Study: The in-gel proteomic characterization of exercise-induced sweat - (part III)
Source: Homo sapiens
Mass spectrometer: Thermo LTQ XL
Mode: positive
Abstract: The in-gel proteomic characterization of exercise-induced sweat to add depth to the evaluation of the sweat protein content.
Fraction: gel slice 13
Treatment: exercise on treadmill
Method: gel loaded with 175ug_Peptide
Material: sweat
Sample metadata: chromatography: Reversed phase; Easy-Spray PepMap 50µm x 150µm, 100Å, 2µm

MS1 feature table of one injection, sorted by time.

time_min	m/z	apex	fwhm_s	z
25.35	473.032	1.4e4	167	-
25.35	446.091	1.3e4	114	-
25.35	940.432	1.2e4	35	-
25.35	383.229	9.0e3	43	-
25.35	395.241	8.2e3	105	-
25.35	473.957	5.7e3	96	-
25.49	1126.159	1.4e4	70	-
25.49	431.044	1.3e4	96	-
25.49	353.219	1.2e4	52	-
25.49	629.022	1.0e4	114	-
25.49	591.075	9.0e3	96	-
25.64	491.008	5.9e3	123	-
25.64	605.352	5.8e3	62	-
25.79	395.940	1.2e4	158	-
25.79	797.116	1.2e4	96	-
25.79	590.994	1.2e4	96	-
25.79	668.147	1.1e4	70	-
25.79	425.990	1.0e4	106	-
25.79	355.235	9.5e3	79	-
25.79	587.942	9.3e3	141	-
25.79	427.991	5.6e3	53	-
25.93	856.631	1.2e4	44	-
25.93	455.027	1.2e4	151	-
25.93	446.001	1.1e4	115	-
25.93	454.266	9.9e3	88	-
25.93	793.318	9.7e3	44	-
25.93	472.276	9.2e3	53	-
25.93	475.962	8.9e3	70	-
25.93	720.086	6.6e3	159	-
25.93	858.105	6.4e3	44	-
25.93	474.955	5.3e3	62	-
25.93	426.271	5.3e3	62	-
25.93	816.618	4.9e3	79	-
26.08	529.078	1.4e4	106	-
26.08	372.951	1.2e4	96	-
26.08	592.991	1.2e4	105	-
26.08	435.774	1.1e4	36	-
26.08	489.085	9.1e3	219	-
26.08	415.037	8.7e3	168	-
26.08	974.783	8.4e3	44	-
26.08	487.047	8.2e3	133	-
26.08	419.977	7.2e3	70	-
26.08	1141.836	6.6e3	53	-
26.08	357.986	5.3e3	71	-
26.08	700.419	4.6e3	53	-
26.23	545.042	1.4e4	71	-
26.23	543.044	1.3e4	106	-
26.23	476.989	1.1e4	124	-
26.23	777.353	1.0e4	36	-
26.23	822.414	1.0e4	53	-
26.23	445.059	4.8e3	142	-
26.38	423.224	1.4e4	44	-
26.38	467.984	7.7e3	116	-
26.38	479.967	7.3e3	123	-
26.38	530.265	7.1e3	71	-
26.38	625.196	6.6e3	62	-
26.38	560.296	6.5e3	35	-
26.38	457.984	5.5e3	97	-
26.38	391.242	5.2e3	53	-
26.38	471.228	4.1e3	35	-
26.52	466.007	1.4e4	159	-
26.52	506.951	1.4e4	98	-
26.52	463.070	8.0e3	142	-
26.52	860.886	4.5e3	53	-
26.52	512.071	4.1e3	35	-
26.67	590.093	1.4e4	53	-
26.67	1140.834	1.1e4	36	-
26.67	427.303	9.3e3	71	-
26.67	604.063	7.8e3	98	-
26.67	445.314	7.6e3	115	-
26.67	496.995	7.0e3	142	-
26.67	618.996	6.5e3	116	-
26.67	486.056	6.3e3	133	-
26.67	599.030	5.7e3	53	-
26.81	365.999	8.9e3	203	-
26.81	355.082	7.4e3	89	-
26.81	861.138	7.2e3	71	-
26.81	513.063	6.2e3	106	-
26.81	400.985	6.1e3	115	-
26.81	617.020	5.9e3	80	-
26.81	633.108	5.8e3	150	-
26.81	527.044	3.3e3	53	-
26.96	626.975	1.2e4	89	-
26.96	597.014	1.1e4	89	-
26.96	611.003	9.4e3	98	-
26.96	575.052	8.2e3	89	-
26.96	497.943	6.6e3	115	-
26.96	634.961	6.3e3	71	-
26.96	528.933	4.9e3	107	-
26.96	514.936	3.3e3	133	-
27.11	768.040	1.2e4	54	-
27.11	770.037	1.2e4	71	-
27.11	367.996	1.1e4	124	-
27.11	425.031	1.1e4	270	-
27.11	455.098	1.0e4	71	-
27.11	568.112	6.0e3	53	-
27.11	518.977	5.3e3	124	-
27.11	620.035	5.2e3	80	-
27.11	619.057	4.7e3	54	-
27.11	917.141	4.6e3	44	-
